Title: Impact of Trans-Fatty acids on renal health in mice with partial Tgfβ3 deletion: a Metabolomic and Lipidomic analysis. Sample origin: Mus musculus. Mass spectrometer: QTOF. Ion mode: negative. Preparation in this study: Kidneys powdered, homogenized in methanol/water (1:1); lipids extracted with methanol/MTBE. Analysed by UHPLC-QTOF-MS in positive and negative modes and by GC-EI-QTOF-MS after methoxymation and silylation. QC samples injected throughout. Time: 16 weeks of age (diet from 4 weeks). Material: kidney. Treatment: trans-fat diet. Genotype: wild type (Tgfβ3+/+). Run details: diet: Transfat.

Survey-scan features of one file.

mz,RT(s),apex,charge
656.319,134,1.2e3,-
632.320,134,1.2e3,-
362.237,135,1.3e3,-
225.004,137,9.8e2,-
592.265,139,1.3e3,-
645.200,141,1.2e3,-
568.266,142,2.5e3,1
600.203,142,1.8e3,-
377.949,143,9.7e2,-
452.279,145,2.2e3,1
230.956,145,1.2e3,-
683.386,148,1.3e3,1
557.289,148,1.3e3,-
469.285,150,1.8e3,-
502.291,151,9.8e2,-
407.187,152,1.3e3,-
145.898,153,1.0e3,-
388.253,154,1.3e3,-
100.953,154,1.2e3,-
737.141,155,1.5e3,1
526.294,158,2.8e3,-
736.137,158,2.5e3,-
330.031,158,2.3e3,-
417.211,158,1.9e3,1
180.915,158,1.3e3,-
255.233,159,2.1e3,-
239.905,159,1.5e3,-
520.267,159,1.4e3,-
225.917,160,1.3e3,-
256.934,160,1.2e3,-
263.867,160,1.1e3,-
614.346,161,3.1e3,1
225.003,162,1.1e3,-
592.300,163,1.3e3,-
502.294,163,1.2e3,-
119.010,165,1.1e3,-
608.319,166,2.0e3,1
685.254,166,1.2e3,1
164.928,166,1.0e3,-
640.256,166,9.8e2,-
